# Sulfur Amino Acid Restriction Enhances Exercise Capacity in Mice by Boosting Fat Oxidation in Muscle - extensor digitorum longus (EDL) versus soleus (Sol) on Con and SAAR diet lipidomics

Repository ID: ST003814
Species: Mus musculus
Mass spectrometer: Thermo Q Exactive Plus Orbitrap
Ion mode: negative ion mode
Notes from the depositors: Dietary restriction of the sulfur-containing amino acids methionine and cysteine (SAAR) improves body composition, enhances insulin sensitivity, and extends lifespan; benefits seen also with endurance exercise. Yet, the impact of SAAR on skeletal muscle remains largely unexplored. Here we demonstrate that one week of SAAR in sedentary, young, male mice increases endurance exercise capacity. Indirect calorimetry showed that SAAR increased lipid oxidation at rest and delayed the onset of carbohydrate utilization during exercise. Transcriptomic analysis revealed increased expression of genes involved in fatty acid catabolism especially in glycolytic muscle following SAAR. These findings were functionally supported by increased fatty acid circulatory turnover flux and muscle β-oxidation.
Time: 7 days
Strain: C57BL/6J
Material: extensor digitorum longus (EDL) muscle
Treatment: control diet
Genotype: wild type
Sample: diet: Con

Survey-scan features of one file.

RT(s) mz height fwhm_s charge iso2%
903 898.558 1.8e5 10 - -
903 730.539 1.8e5 13 1 -
904 783.560 6.0e5 8 1 19
904 830.635 5.9e5 10 1 20
904 695.505 4.4e5 11 1 -
904 671.490 3.3e5 10 1 -
904 535.521 3.2e5 10 1 -
904 954.544 3.1e5 13 1 -
904 806.590 3.1e5 10 1 -
904 952.627 2.6e5 11 1 -
904 581.527 2.2e5 13 - -
904 770.615 1.7e5 13 1 -
904 824.498 1.1e5 7 - -
904 747.542 1.1e5 24 - -
904 315.145 9.5e4 22 - -
904 397.226 8.0e4 15 - -
904 299.186 7.5e4 14 - -
904 687.272 7.3e4 7 - -
904 796.592 6.4e4 10 - -
906 550.521 2.6e5 8 - -
906 697.589 1.7e5 17 - -
906 854.627 9.8e4 18 - -
907 808.279 5.9e5 11 1 40
907 586.497 4.7e5 10 1 33
907 835.299 4.5e5 11 1 -
907 703.661 3.4e5 14 1 -
907 623.490 3.1e5 17 1 -
907 818.307 1.8e5 15 - -
907 580.396 1.4e5 46 - -
907 956.559 1.2e5 8 - -
907 903.613 1.2e5 7 - -
907 786.545 1.2e5 8 - -
907 734.570 9.1e4 27 - -
907 317.161 7.7e4 13 - -
907 311.150 7.0e4 13 - -
907 505.405 6.7e4 10 - -
907 315.181 6.5e4 21 - -
907 289.032 6.3e4 15 - -
908 858.625 5.0e5 11 1 -
908 976.625 2.3e5 11 1 -
908 758.489 1.5e5 8 - -
908 850.511 1.5e5 31 1 -
908 840.577 1.2e5 60 - -
908 877.534 8.8e4 8 - -
910 882.622 4.1e5 10 1 18
910 493.266 2.1e5 13 - -
910 828.614 1.2e5 10 - -
910 852.612 1.2e5 17 - -
910 467.410 1.0e5 33 - -
910 764.524 7.9e4 10 - -
910 897.597 7.6e4 8 - -
911 626.338 5.1e5 10 1 15
911 493.250 2.0e5 10 - -
911 645.346 1.8e5 8 1 -
911 631.604 1.2e5 17 - -
911 649.649 7.5e4 6 - -
913 561.453 5.3e5 10 1 -
913 878.626 3.6e5 13 1 25
913 772.586 1.6e5 10 - -
913 696.613 1.5e5 7 - -
913 931.596 9.8e4 6 - -
913 201.802 8.1e4 10 - -
913 229.108 8.0e4 21 - -
913 309.280 7.4e4 18 - -
913 734.943 6.5e4 13 - -
914 849.597 5.6e5 10 1 18
914 920.638 3.5e5 10 1 -
914 832.608 2.9e5 11 - -
914 850.558 2.7e5 10 1 -
914 904.581 2.5e5 10 1 44
914 761.702 1.5e5 22 - -
914 946.582 9.3e4 10 - -
915 683.195 2.5e5 10 1 73
915 842.569 2.5e5 10 - -
915 951.677 2.2e5 10 1 -
915 677.646 1.7e5 10 - -
915 784.503 1.3e5 14 - -
915 820.658 1.1e5 13 - -
915 786.507 1.1e5 10 - -
915 466.310 8.7e4 24 - -
915 519.348 8.5e4 43 - -
915 382.377 8.1e4 24 - -
915 234.976 6.6e4 10 - -
917 886.558 4.5e5 11 1 -
917 814.641 3.3e5 10 1 -
917 449.361 1.5e5 8 - -
917 753.563 1.4e5 7 - -
917 845.631 1.1e5 6 - -
917 518.409 1.1e5 13 - -
917 761.912 8.5e4 8 - -
917 211.134 7.4e4 14 - -
917 213.186 7.4e4 24 - -
917 463.283 6.5e4 21 - -
917 453.395 6.4e4 10 - -
918 636.558 2.6e5 15 1 -
918 673.506 1.2e5 29 - -
918 717.677 9.3e4 6 - -
918 867.550 7.4e4 10 - -
920 745.609 5.5e5 13 - -
920 831.556 1.9e5 38 - -
920 723.544 1.7e5 20 1 -
920 605.458 1.2e5 25 - -
920 993.790 8.7e4 10 - -
920 476.338 8.6e4 11 - -
920 811.587 8.5e4 17 - -
920 773.639 8.1e4 10 - -
920 662.970 7.8e4 8 - -
920 813.709 7.8e4 10 - -
920 283.192 7.5e4 26 - -
920 488.331 7.3e4 13 - -
921 837.542 4.6e5 13 1 -
921 756.556 3.9e5 13 1 -
921 795.561 3.5e5 10 - -
921 775.234 3.4e5 7 1 -
921 730.619 2.4e5 17 1 -
921 835.502 2.3e5 13 - -
921 773.874 2.3e5 6 1 -
921 955.845 1.9e5 10 1 -
921 733.708 1.9e5 11 1 -
921 857.593 1.8e5 49 - -
921 763.274 1.2e5 17 1 -
921 777.626 9.1e4 6 - -
921 758.976 8.8e4 6 - -
921 744.281 8.7e4 15 - -
921 761.303 7.5e4 6 - -
921 809.612 6.5e4 10 - -
921 865.670 6.3e4 10 - -
922 832.503 5.9e5 14 1 32
922 831.660 4.5e5 13 1 22
922 634.542 2.7e5 8 - -
922 882.668 1.7e5 10 1 -
922 509.457 1.3e5 38 - -
922 608.453 1.2e5 8 - -
922 939.850 1.2e5 24 - -
922 507.478 1.1e5 28 - -
922 874.472 1.0e5 7 - -
922 841.579 9.8e4 17 - -
922 984.880 9.5e4 8 - -
922 851.517 8.6e4 11 - -
922 664.309 7.3e4 6 - -
922 736.221 6.9e4 15 - -
922 299.186 6.8e4 7 - -
924 938.550 3.8e5 15 1 -
924 771.521 2.5e5 8 - -
924 647.635 2.3e5 8 1 -
924 889.702 2.3e5 11 1 -
924 977.731 1.4e5 15 - -
924 791.713 1.2e5 15 - -
924 581.435 1.2e5 6 - -
924 956.562 9.5e4 10 - -
924 981.770 8.6e4 10 - -
924 223.134 8.3e4 21 - -
925 682.609 1.4e5 15 - -
925 667.600 1.2e5 15 - -
925 393.374 1.1e5 20 - -
925 288.995 1.0e5 38 - -
925 773.529 7.8e4 6 - -
925 548.016 7.1e4 7 - -
927 677.435 4.4e5 10 1 -
927 857.676 4.1e5 20 - -
927 826.558 4.1e5 10 1 -
927 808.504 1.5e5 6 - -
927 691.662 8.1e4 11 - -
927 731.693 7.0e4 17 - -
928 609.559 1.5e5 11 - -
928 763.717 1.2e5 10 - -
928 954.643 1.2e5 13 - -
928 688.555 1.0e5 7 - -
928 357.192 6.4e4 10 - -
929 714.545 5.6e5 13 1 14
929 653.527 4.9e5 15 1 45
929 654.569 3.8e5 10 1 -
929 599.490 3.6e5 11 - -
929 876.713 3.3e5 10 1 -
929 650.554 3.2e5 11 1 37
929 986.770 2.7e5 8 1 -
929 747.518 2.5e5 11 - -
929 830.694 2.2e5 14 1 -
929 722.526 1.9e5 8 - -
929 640.552 1.9e5 10 - -
929 643.497 1.7e5 8 - -
929 862.696 1.7e5 8 1 -
929 628.026 1.6e5 8 - -
929 600.980 1.2e5 11 - -
929 848.594 1.1e5 11 - -
929 696.486 1.1e5 8 - -
929 592.530 1.1e5 18 - -
929 694.602 1.0e5 7 - -
929 696.616 1.0e5 17 - -
929 649.556 1.0e5 6 - -
929 292.025 7.2e4 28 - -
931 704.551 5.7e5 11 1 -
931 529.426 4.1e5 10 1 -
931 706.561 3.2e5 10 1 -
931 890.731 2.9e5 8 1 -
931 904.743 1.7e5 10 - -
931 668.549 1.2e5 8 1 -
931 764.722 1.1e5 7 - -
931 590.533 1.0e5 6 - -
931 652.530 9.8e4 11 - -
931 733.498 9.1e4 6 - -
931 658.517 8.9e4 6 - -
931 696.579 8.7e4 7 - -
932 940.566 2.7e5 8 1 -
932 876.574 2.5e5 14 1 -
932 686.571 2.5e5 28 1 -
932 804.615 1.6e5 15 - -
932 858.722 1.4e5 8 - -
932 866.589 1.2e5 62 - -
932 725.377 1.0e5 8 - -
932 668.583 9.2e4 7 - -
932 727.377 9.1e4 8 - -
932 521.494 8.2e4 6 - -
934 762.511 2.4e5 7 1 -
934 799.566 1.5e5 11 - -
934 839.559 1.4e5 14 - -
934 692.601 7.7e4 7 - -
935 517.406 3.0e5 13 1 -
935 627.304 1.9e5 8 - -
935 567.281 1.8e5 6 - -
935 806.631 1.5e5 7 - -
936 866.674 3.4e5 13 1 -
936 773.534 1.4e5 6 - -
938 748.388 5.7e5 11 1 -
938 860.640 3.7e5 11 - -
938 834.524 3.6e5 15 1 41
938 481.427 2.1e5 11 - -
938 861.539 2.1e5 13 - -
938 491.484 1.8e5 7 - -
938 705.653 9.9e4 6 - -
938 853.533 8.5e4 7 - -
939 842.632 5.4e5 10 1 -
939 841.629 4.0e5 173 - -
939 922.652 1.5e5 14 - -
939 816.574 1.4e5 98 1 -
939 283.119 1.2e5 18 - -
939 805.616 1.2e5 19 - -
939 357.156 1.2e5 15 - -
939 407.187 1.1e5 226 - -
940 701.614 5.8e5 22 1 -
940 675.561 5.4e5 10 1 28
940 337.237 4.9e5 11 - -
940 365.268 4.6e5 10 1 -
940 309.174 4.4e5 10 - -
940 753.569 4.0e5 8 - -
940 965.760 3.9e5 14 1 32
940 669.515 3.4e5 10 1 -
940 255.822 3.2e5 8 - -
940 257.819 3.2e5 11 - -
940 651.477 3.1e5 8 1 -
940 463.284 3.1e5 10 - -
940 671.491 3.0e5 7 - -
940 717.573 2.9e5 13 - -
940 733.567 2.8e5 11 1 -
940 900.573 2.7e5 8 - -
940 808.281 2.5e5 8 - -
940 995.788 2.4e5 11 1 -
940 231.088 2.4e5 13 - -
940 490.303 2.1e5 11 - -
940 453.205 2.0e5 7 - -
940 219.846 2.0e5 10 - -
940 241.108 1.9e5 14 - -
940 299.187 1.8e5 13 - -
940 200.950 1.8e5 8 - -
940 229.145 1.7e5 13 - -
940 397.227 1.6e5 10 - -
940 257.103 1.6e5 14 - -
940 981.769 1.6e5 13 - -
940 281.176 1.6e5 15 - -
940 734.954 1.6e5 8 - -
940 393.172 1.5e5 14 - -
940 949.765 1.5e5 14 1 -
940 410.162 1.5e5 6 - -
940 396.147 1.5e5 7 - -
940 227.129 1.4e5 17 - -
940 321.211 1.3e5 7 - -
940 993.790 1.3e5 13 - -
940 225.985 1.3e5 7 - -
940 345.156 1.3e5 20 - -
940 259.816 1.3e5 8 - -
940 573.495 1.3e5 13 - -
940 211.098 1.2e5 14 - -
940 359.172 1.2e5 22 - -
940 503.250 1.2e5 8 - -
940 241.002 1.1e5 8 - -
940 331.140 1.1e5 13 - -
940 295.155 1.1e5 20 - -
940 668.518 1.1e5 6 - -
940 387.027 1.1e5 6 - -
940 983.877 1.0e5 10 - -
940 313.130 1.0e5 13 - -
940 343.140 1.0e5 14 - -
940 213.077 1.0e5 21 - -
940 852.574 9.9e4 11 - -
940 807.632 9.2e4 17 - -
940 239.093 9.2e4 10 - -
940 329.065 8.6e4 7 - -
940 495.442 8.5e4 31 - -
940 217.072 8.3e4 10 - -
940 369.301 8.0e4 21 - -
942 341.109 5.4e5 24 - -
942 404.105 4.3e5 10 - -
942 774.637 4.2e5 14 1 -
942 242.176 3.5e5 11 - -
942 215.093 3.2e5 13 - -
942 790.633 3.1e5 13 1 -
942 245.103 3.1e5 14 - -
942 599.521 2.9e5 10 - -
942 997.764 2.9e5 13 1 -
942 333.156 2.8e5 10 - -
942 229.108 2.7e5 11 - -
942 353.201 2.7e5 10 - -
942 701.516 2.5e5 8 - -
942 273.135 2.5e5 14 - -
942 215.129 2.5e5 11 - -
942 204.904 2.4e5 8 - -
942 294.179 2.3e5 18 - -
942 973.811 2.3e5 7 1 56
942 807.575 2.3e5 10 - -
942 243.160 2.2e5 11 - -
942 201.113 2.2e5 13 - -
942 315.182 2.1e5 10 - -
942 227.093 2.1e5 13 - -
942 259.119 2.0e5 15 - -
942 650.574 2.0e5 13 - -
942 315.145 1.7e5 13 - -
942 671.588 1.7e5 15 - -
942 299.150 1.7e5 15 - -
942 273.098 1.6e5 15 - -
942 423.222 1.5e5 13 - -
942 226.982 1.5e5 8 - -
942 736.219 1.5e5 11 - -
942 285.135 1.5e5 14 - -
942 301.130 1.5e5 13 - -
942 255.088 1.4e5 11 - -
942 615.442 1.4e5 13 - -
942 870.565 1.4e5 7 - -
942 329.161 1.4e5 17 - -
942 662.913 1.4e5 18 - -
942 243.088 1.3e5 10 - -
942 287.150 1.3e5 10 - -
942 832.646 1.3e5 10 - -
942 299.114 1.3e5 8 - -
942 301.166 1.3e5 14 - -
942 257.176 1.3e5 15 - -
942 217.108 1.3e5 14 - -
942 259.155 1.2e5 15 - -
942 209.027 1.2e5 8 - -
942 277.145 1.2e5 15 - -
942 311.151 1.2e5 18 - -
942 201.905 1.2e5 10 - -
942 313.239 1.2e5 17 - -
942 327.145 1.2e5 18 - -
942 255.124 1.2e5 18 - -
942 244.957 1.2e5 7 - -
942 327.218 1.1e5 14 - -
942 317.161 1.1e5 21 - -
942 271.192 1.1e5 17 - -
942 453.170 1.0e5 10 - -
942 873.546 1.0e5 20 - -
942 213.113 9.7e4 18 - -
942 246.953 9.5e4 6 - -
942 245.140 9.3e4 10 - -
942 431.229 9.2e4 17 - -
942 703.022 8.8e4 18 - -
942 421.204 8.8e4 160 - -
942 317.124 8.2e4 14 - -
942 665.966 7.7e4 131 - -
942 234.976 7.7e4 86 - -
943 744.592 3.7e5 15 - -
943 728.535 3.1e5 10 1 -
943 903.633 2.5e5 10 1 -
943 698.607 2.4e5 13 - -
943 257.140 2.3e5 14 - -
943 243.124 2.3e5 14 - -
943 285.207 2.2e5 14 - -
943 313.166 2.2e5 13 - -
943 659.552 2.0e5 14 - -
943 784.547 1.9e5 7 - -
943 201.077 1.8e5 11 - -
943 271.119 1.8e5 17 - -
943 202.904 1.6e5 15 - -
943 298.943 1.6e5 22 - -
943 653.551 1.6e5 6 - -
943 831.662 1.5e5 10 - -
943 343.213 1.4e5 10 - -
943 463.377 1.3e5 14 - -
943 271.155 1.3e5 13 - -
943 357.192 1.3e5 13 - -
943 231.124 1.3e5 13 - -
943 761.591 1.2e5 13 - -
943 285.098 1.2e5 14 - -
943 903.549 1.1e5 6 - -
943 341.161 1.1e5 18 - -
943 269.103 9.5e4 10 - -
943 239.129 9.1e4 189 - -
943 269.140 8.1e4 11 - -
943 329.124 7.6e4 7 - -
945 629.549 4.9e5 6 1 -
945 309.102 3.5e5 15 - -
